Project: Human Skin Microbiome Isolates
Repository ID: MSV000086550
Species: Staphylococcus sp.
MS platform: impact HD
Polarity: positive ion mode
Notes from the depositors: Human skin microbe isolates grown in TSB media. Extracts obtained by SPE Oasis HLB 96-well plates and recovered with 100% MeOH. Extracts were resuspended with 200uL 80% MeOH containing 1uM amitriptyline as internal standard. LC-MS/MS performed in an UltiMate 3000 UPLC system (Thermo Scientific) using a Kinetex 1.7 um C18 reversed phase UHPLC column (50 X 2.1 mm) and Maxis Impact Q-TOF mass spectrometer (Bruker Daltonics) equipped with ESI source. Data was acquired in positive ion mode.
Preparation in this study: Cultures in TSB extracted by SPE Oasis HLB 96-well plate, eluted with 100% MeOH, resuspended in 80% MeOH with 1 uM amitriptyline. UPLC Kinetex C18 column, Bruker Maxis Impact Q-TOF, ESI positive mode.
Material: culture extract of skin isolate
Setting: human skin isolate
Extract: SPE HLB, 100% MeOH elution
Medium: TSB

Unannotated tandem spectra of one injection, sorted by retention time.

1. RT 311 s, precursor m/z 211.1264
211.1262 78%, 194.0984 14%, 183.1284 27%, 166.0990 9%, 155.1311 14%, 155.0569 12%,
154.0513 97%, 153.0423 19%, 152.0568 5%, 139.1047 6%, 138.1033 59%, 127.0591 9%,
114.0626 29%, 111.9985 10%, 99.0343 8%, 98.0303 100%, 92.9895 8%, 86.0653 33%,
72.0127 14%, 70.0317 76%

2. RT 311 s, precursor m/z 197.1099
197.1094 33%, 195.0948 8%, 170.1129 5%, 169.1107 40%, 155.0531 6%, 154.0513 100%,
153.0436 19%, 152.0828 10%, 141.1151 13%, 137.0481 10%, 130.9734 8%, 127.0577 5%,
125.0895 5%, 124.0865 45%, 121.0064 6%, 111.9986 8%, 100.0484 13%, 99.0330 5%,
98.0303 46%, 72.0480 10%, 70.0312 52%

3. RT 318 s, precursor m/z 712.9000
569.2896 10%, 530.2277 16%, 524.4727 10%, 523.4673 22%, 422.2712 12%, 418.1415 13%,
417.1400 58%, 413.2333 9%, 399.1272 15%, 385.2016 9%, 342.1923 9%, 302.1036 67%,
300.1453 27%, 286.1276 15%, 284.1498 33%, 258.0955 19%, 247.0591 33%, 232.0658 14%,
231.0640 100%, 229.1005 39%, 228.1545 15%, 227.1578 9%, 226.1025 9%, 203.0656 16%,
202.1071 12%, 201.1055 45%, 199.1638 16%, 194.9839 69%, 189.0670 9%, 187.1248 21%,
183.0974 9%, 176.0167 16%, 161.0698 10%, 143.0568 9%, 129.0771 24%, 86.0663 41%

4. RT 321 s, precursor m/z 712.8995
530.2227 12%, 524.4716 8%, 523.4721 37%, 512.2143 9%, 422.2628 10%, 419.1364 8%,
418.1380 13%, 417.1370 46%, 399.1246 16%, 385.2113 8%, 371.2214 8%, 367.2269 8%,
342.1910 11%, 318.1047 8%, 303.1042 8%, 302.1041 47%, 300.1436 18%, 286.1262 21%,
284.1483 18%, 258.0919 31%, 247.0608 23%, 232.0668 25%, 231.0638 100%, 229.1016 22%,
228.1540 9%, 226.1040 9%, 203.0626 12%, 201.1040 49%, 199.1626 13%, 194.9835 70%,
189.0667 13%, 187.1221 16%, 159.0719 10%, 129.0766 26%, 87.0686 11%, 86.0655 32%

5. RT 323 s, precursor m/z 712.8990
546.8226 10%, 530.2224 22%, 523.4670 27%, 502.2297 12%, 422.2711 10%, 418.1407 12%,
417.1370 55%, 399.1247 12%, 303.1090 10%, 302.1050 56%, 300.1480 21%, 286.1290 19%,
284.1460 23%, 275.1925 9%, 274.1036 10%, 258.0915 25%, 247.0587 28%, 243.1279 9%,
233.0636 8%, 232.0688 13%, 231.0636 100%, 229.1024 22%, 228.1534 9%, 227.1603 13%,
203.0657 18%, 202.1074 9%, 201.1037 45%, 199.1622 15%, 194.9834 70%, 189.0669 17%,
187.1235 10%, 176.0174 15%, 161.0688 11%, 159.0695 16%, 129.0761 19%, 86.0652 23%

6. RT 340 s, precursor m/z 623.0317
623.0321 75%, 558.0152 33%, 541.0073 9%, 540.0039 100%, 478.9804 4%, 477.9853 37%,
475.9898 23%, 457.9795 7%, 455.9823 20%, 415.9659 16%, 413.9705 17%, 395.9598 5%,
393.9634 25%, 373.9552 4%, 371.9604 4%, 353.9480 5%, 351.9505 10%, 349.9549 4%,
333.9388 4%, 331.9441 14%, 329.9482 5%, 311.9373 4%, 291.9266 5%, 290.9142 5%,
289.9313 8%, 287.9352 4%, 274.9192 4%, 269.9242 4%, 125.9657 4%

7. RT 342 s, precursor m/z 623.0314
623.0319 87%, 620.4430 6%, 619.4393 4%, 559.0182 4%, 558.0156 31%, 541.0064 10%,
540.0037 100%, 478.9829 4%, 477.9847 37%, 475.9899 22%, 457.9789 7%, 455.9825 20%,
415.9673 13%, 413.9706 14%, 395.9593 4%, 393.9636 25%, 373.9565 4%, 353.9465 4%,
351.9518 9%, 331.9441 12%, 291.9268 5%, 290.9145 5%, 289.9308 8%, 287.9345 4%,
269.9230 5%

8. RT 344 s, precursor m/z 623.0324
623.0319 86%, 558.0139 33%, 541.0052 11%, 540.0037 100%, 478.9804 5%, 477.9845 37%,
475.9895 21%, 457.9791 6%, 455.9818 18%, 415.9652 14%, 413.9705 14%, 393.9633 22%,
353.9456 5%, 351.9502 9%, 333.9398 4%, 331.9438 12%, 290.9158 4%, 289.9314 6%,
269.9231 4%

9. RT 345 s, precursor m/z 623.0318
623.0316 83%, 558.0144 30%, 541.0065 9%, 540.0038 100%, 477.9857 37%, 475.9901 20%,
457.9792 7%, 455.9830 21%, 415.9659 13%, 413.9708 16%, 393.9635 23%, 373.9558 4%,
353.9454 4%, 351.9506 8%, 333.9403 4%, 331.9450 11%, 291.9250 4%, 290.9156 4%,
289.9305 6%, 287.9352 4%

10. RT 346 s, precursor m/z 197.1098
197.1100 25%, 195.0928 7%, 169.1119 33%, 155.0514 9%, 154.0517 100%, 153.0426 14%,
141.1158 8%, 137.0837 5%, 137.0462 12%, 124.0848 45%, 110.0329 7%, 98.0307 49%,
72.0483 7%, 70.0318 30%

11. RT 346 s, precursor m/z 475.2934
419.2278 4%, 365.1639 2%, 364.1674 17%, 363.1635 54%, 325.1115 2%, 309.1021 2%,
308.1021 24%, 307.0985 100%, 299.0517 2%, 269.0457 2%, 252.0361 13%, 251.0316 91%,
175.9998 2%, 174.9919 2%, 147.0947 3%

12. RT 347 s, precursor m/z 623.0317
623.0315 77%, 558.0150 33%, 541.0066 9%, 540.0043 100%, 478.9846 4%, 477.9854 38%,
475.9898 23%, 457.9783 6%, 455.9822 19%, 415.9670 13%, 413.9708 15%, 395.9612 4%,
393.9640 23%, 373.9575 5%, 353.9460 4%, 351.9507 9%, 333.9396 4%, 331.9437 12%,
329.9482 5%, 311.9376 4%, 291.9250 4%, 290.9146 4%, 289.9309 8%, 274.9199 3%,
269.9238 5%, 125.9653 4%

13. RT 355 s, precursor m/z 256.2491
256.2482 100%, 186.1656 2%, 144.1144 2%, 130.9757 2%, 130.0963 3%, 102.0614 10%,
88.0446 6%, 74.0277 6%

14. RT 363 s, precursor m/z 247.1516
154.0510 23%, 148.0629 19%, 124.0613 100%, 120.0547 24%, 98.0309 5%, 70.0321 7%

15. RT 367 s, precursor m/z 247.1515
172.0896 5%, 165.0929 17%, 154.0510 20%, 148.0635 22%, 125.0613 5%, 124.0613 100%,
120.0539 17%, 107.0325 9%, 98.0296 15%, 83.0288 8%

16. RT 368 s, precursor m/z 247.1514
165.0873 4%, 154.0509 23%, 148.0623 19%, 125.0617 6%, 124.0605 100%, 121.0567 4%,
120.0547 28%, 107.0323 9%, 98.0308 9%, 70.0326 4%

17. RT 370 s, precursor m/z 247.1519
172.0889 5%, 165.0940 4%, 154.0518 21%, 148.0641 17%, 125.0641 9%, 124.0606 100%,
120.0539 22%, 107.0329 4%, 103.0264 5%, 98.0309 13%, 70.0314 6%

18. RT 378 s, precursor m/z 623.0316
623.0314 83%, 559.0193 4%, 558.0154 33%, 541.0063 9%, 540.0037 100%, 478.9787 4%,
477.9856 35%, 475.9901 25%, 457.9786 7%, 455.9834 20%, 415.9658 17%, 413.9706 17%,
395.9605 4%, 393.9637 28%, 391.9686 5%, 373.9571 5%, 353.9485 5%, 351.9522 9%,
333.9396 5%, 331.9440 14%, 329.9480 5%, 311.9376 4%, 309.9400 4%, 291.9257 4%,
290.9152 5%, 289.9308 9%, 287.9362 4%, 269.9240 5%, 125.9661 4%

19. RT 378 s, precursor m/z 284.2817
284.2820 100%, 116.0800 6%, 102.0629 8%, 95.0560 5%, 88.0434 12%, 81.0397 5%

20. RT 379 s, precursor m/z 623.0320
623.0320 76%, 559.0163 3%, 558.0151 31%, 541.0074 9%, 540.0043 100%, 478.9772 4%,
477.9852 37%, 475.9890 22%, 457.9792 8%, 455.9830 22%, 415.9654 13%, 413.9708 15%,
395.9585 5%, 393.9632 22%, 373.9567 4%, 353.9468 4%, 351.9524 10%, 349.9551 4%,
333.9395 4%, 331.9436 12%, 329.9488 4%, 291.9270 4%, 290.9156 5%, 289.9306 8%,
287.9355 4%, 269.9221 4%, 125.9656 5%

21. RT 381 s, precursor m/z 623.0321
623.0319 90%, 559.0194 4%, 558.0148 30%, 541.0071 9%, 540.0045 100%, 478.9807 4%,
477.9849 41%, 475.9900 21%, 457.9805 7%, 455.9824 20%, 415.9669 14%, 413.9703 14%,
395.9603 4%, 393.9636 22%, 373.9559 5%, 353.9478 5%, 351.9511 11%, 333.9386 4%,
331.9443 13%, 290.9157 4%, 289.9313 8%, 287.9356 5%, 269.9246 5%

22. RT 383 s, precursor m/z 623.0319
623.0314 85%, 559.0161 4%, 558.0149 30%, 541.0059 9%, 540.0039 100%, 478.9817 5%,
477.9850 36%, 475.9895 23%, 457.9768 7%, 455.9823 18%, 415.9654 15%, 413.9703 16%,
395.9600 5%, 393.9637 25%, 373.9567 5%, 353.9477 6%, 351.9510 9%, 333.9391 4%,
331.9440 13%, 329.9489 4%, 311.9377 4%, 291.9274 4%, 290.9163 5%, 289.9309 7%,
287.9359 4%, 269.9229 4%, 125.9663 5%

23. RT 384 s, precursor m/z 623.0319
623.0322 78%, 558.0152 32%, 541.0074 10%, 540.0043 100%, 478.9804 4%, 477.9845 39%,
475.9893 22%, 457.9802 7%, 455.9828 22%, 415.9662 15%, 413.9710 16%, 395.9602 4%,
393.9636 25%, 373.9556 4%, 353.9478 6%, 352.9362 4%, 351.9514 10%, 333.9395 3%,
331.9439 13%, 329.9490 5%, 311.9366 4%, 309.9403 4%, 291.9265 4%, 290.9150 4%,
289.9306 8%, 287.9343 5%, 269.9237 5%, 125.9656 4%

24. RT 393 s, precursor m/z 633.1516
633.1502 100%, 431.0761 3%, 373.0915 3%, 372.0943 2%, 371.0881 2%, 362.0253 2%,
361.0246 3%, 360.0247 4%, 359.0592 2%, 359.0192 3%, 358.0595 4%, 357.0586 18%,
356.0600 11%, 355.0616 10%, 343.0074 3%, 301.0491 7%, 300.0559 3%, 299.0513 6%,
287.9970 3%, 286.9942 9%, 285.9975 5%, 284.9955 6%, 283.0330 3%, 281.0357 3%,
268.9815 4%, 267.9873 2%, 266.9855 2%, 227.0215 2%, 226.0268 3%, 225.0283 8%,
224.0459 3%, 223.0482 12%, 207.0154 2%, 167.0332 2%, 91.0259 2%, 73.0153 2%

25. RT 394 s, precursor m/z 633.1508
633.1506 100%, 374.0899 2%, 373.0876 3%, 372.0928 2%, 371.0912 2%, 361.0203 6%,
360.0209 5%, 359.0585 2%, 359.0137 2%, 358.0622 7%, 357.0588 15%, 356.0605 11%,
355.0605 8%, 343.0076 3%, 342.0141 2%, 302.0525 2%, 301.0502 10%, 300.0521 7%,
299.0505 7%, 288.9903 2%, 286.9961 7%, 285.9953 6%, 284.9986 9%, 282.0344 3%,
281.0396 2%, 267.9850 2%, 266.9954 2%, 228.0128 2%, 227.0247 4%, 226.0288 4%,
225.0260 12%, 224.0462 4%, 223.0461 8%, 207.0134 3%, 91.0258 2%, 73.0144 2%

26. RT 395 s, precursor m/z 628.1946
625.0334 11%, 430.0842 7%, 429.0856 6%, 373.0751 5%, 372.0934 9%, 371.0908 11%,
361.0183 8%, 360.0192 13%, 359.0185 37%, 358.0590 9%, 357.0587 24%, 356.0604 39%,
355.0610 100%, 342.0065 4%, 341.0104 8%, 303.0064 9%, 301.0472 9%, 300.0518 16%,
299.0499 64%, 286.9925 8%, 285.9984 18%, 284.9966 55%, 282.0356 5%, 281.0382 21%,
268.9856 4%, 268.9627 5%, 266.9847 11%, 227.0080 5%, 226.0255 6%, 225.0282 38%,
224.0458 12%, 223.0473 51%, 207.0144 6%, 167.0368 7%, 149.0257 4%, 73.0137 5%

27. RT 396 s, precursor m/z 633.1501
633.1501 100%, 431.0784 8%, 374.0865 3%, 373.0939 4%, 372.0838 3%, 371.0871 4%,
361.0191 6%, 360.0197 4%, 359.0602 3%, 359.0223 5%, 358.0552 7%, 357.0592 32%,
356.0614 15%, 355.0597 17%, 343.0062 5%, 341.0091 3%, 301.0492 11%, 300.0548 7%,
299.0498 12%, 288.9980 3%, 287.9915 4%, 286.9952 9%, 285.9976 7%, 284.9966 15%,
283.0328 4%, 281.0407 3%, 267.9854 5%, 266.9863 5%, 227.0231 6%, 226.0272 3%,
225.0297 7%, 224.0479 8%, 223.0475 15%, 167.0324 4%, 91.0279 4%, 73.0144 4%

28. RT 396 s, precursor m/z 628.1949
625.2820 5%, 625.0418 10%, 429.0806 9%, 373.0744 6%, 372.0916 8%, 371.0939 11%,
361.0198 9%, 360.0194 11%, 359.0193 32%, 358.0619 6%, 357.0583 23%, 356.0629 49%,
355.0601 100%, 342.0092 4%, 341.0099 9%, 303.0079 12%, 301.0503 8%, 300.0497 15%,
299.0487 61%, 297.0732 4%, 286.9967 10%, 285.9977 11%, 284.9978 48%, 282.0400 4%,
281.0385 15%, 268.9682 5%, 267.9887 6%, 266.9839 10%, 226.0293 11%, 225.0271 36%,
224.0466 17%, 223.0460 43%, 207.0121 4%, 167.0345 9%, 149.0234 6%, 73.0138 10%

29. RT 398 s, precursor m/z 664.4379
664.4374 100%, 662.4935 2%, 622.0225 7%, 607.3931 2%, 552.3214 3%, 551.3157 4%,
523.4658 2%, 495.2647 2%, 439.1992 3%, 311.2839 8%, 309.2644 3%, 283.2462 8%,
277.1275 2%, 177.0940 5%, 166.0698 3%, 144.0529 4%, 136.0377 3%, 133.0603 4%

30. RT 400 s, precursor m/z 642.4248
642.4218 100%, 640.5854 6%, 640.4139 2%, 640.3083 2%, 333.1738 3%, 311.2790 5%,
284.2520 4%, 283.2537 9%, 255.2147 6%, 210.0973 2%, 188.0838 7%, 177.0887 4%,
175.0747 3%, 166.0714 2%, 144.0547 4%, 133.0622 5%

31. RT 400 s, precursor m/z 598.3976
598.3972 100%, 596.5992 2%, 596.2842 1%, 595.5976 1%, 595.2989 1%, 558.0076 1%,
333.1764 1%, 312.3096 1%, 310.3000 1%, 236.9276 1%, 221.1224 1%, 188.0845 2%,
177.0914 2%, 166.0674 3%, 144.0538 2%, 133.0594 2%, 124.0583 1%, 89.0268 1%

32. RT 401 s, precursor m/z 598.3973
598.3967 100%, 596.5997 4%, 595.3019 2%, 569.3140 1%, 558.0069 1%, 312.3122 2%,
311.3057 3%, 236.9253 1%, 188.0839 2%, 177.0921 4%, 166.0666 2%, 144.0533 2%,
133.0616 2%, 89.0286 2%

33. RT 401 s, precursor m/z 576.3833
576.3832 100%, 569.3149 1%, 527.3381 1%, 525.2787 1%, 469.3436 1%, 421.2436 1%,
419.2245 1%, 211.0775 1%, 210.1001 1%, 188.0850 1%, 177.0906 2%, 166.0665 2%,
144.0540 2%, 133.0604 3%, 99.0883 1%, 97.0722 1%, 89.0294 2%, 85.0699 1%,
80.9168 1%

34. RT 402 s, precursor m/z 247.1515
217.1130 2%, 165.0915 8%, 154.0514 17%, 148.0630 26%, 125.0644 5%, 124.0608 100%,
120.0565 11%, 107.0316 6%, 83.0279 3%, 70.0316 4%

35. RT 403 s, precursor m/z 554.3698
554.3692 100%, 552.5029 1%, 552.3744 1%, 551.6348 4%, 551.5021 3%, 551.3493 1%,
495.2937 1%, 377.2057 1%, 355.0617 2%, 333.1825 1%, 229.1360 1%, 223.0432 1%,
166.0672 3%, 144.0509 2%, 133.0605 4%

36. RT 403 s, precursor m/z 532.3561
532.3538 100%, 525.2798 1%, 496.3130 2%, 495.2991 6%, 473.3118 3%, 418.2513 1%,
417.2467 3%, 377.1814 1%, 363.1594 1%, 362.1889 1%, 361.1871 4%, 333.1839 1%,
303.1330 1%, 282.2665 1%, 177.0899 3%, 162.8858 1%, 133.0607 4%, 89.0291 3%

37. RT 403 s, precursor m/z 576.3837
576.3833 100%, 573.4211 2%, 525.2826 2%, 377.2064 2%, 236.9256 2%, 210.1003 2%,
177.0927 4%, 144.0520 2%, 137.1067 2%, 133.0610 6%, 89.0297 5%

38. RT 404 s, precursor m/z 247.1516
172.0923 3%, 165.0903 12%, 154.0499 16%, 153.0433 3%, 148.0648 22%, 125.0634 7%,
124.0616 100%, 120.0536 20%, 107.0329 11%, 98.0296 5%, 83.0294 5%, 70.0313 5%

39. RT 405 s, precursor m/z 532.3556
532.3561 100%, 530.4394 3%, 496.2962 8%, 495.2956 39%, 474.3197 9%, 473.3150 14%,
418.2526 8%, 417.2491 26%, 377.1881 3%, 363.1665 3%, 362.1853 7%, 361.1855 19%,
305.1201 4%, 244.1143 3%, 162.8858 8%, 144.0523 3%

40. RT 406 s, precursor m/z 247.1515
172.0895 3%, 165.0909 7%, 154.0508 11%, 149.0627 2%, 148.0638 21%, 137.0462 3%,
125.0655 9%, 124.0606 100%, 120.0548 11%, 107.0317 5%, 98.0321 4%, 83.0298 5%
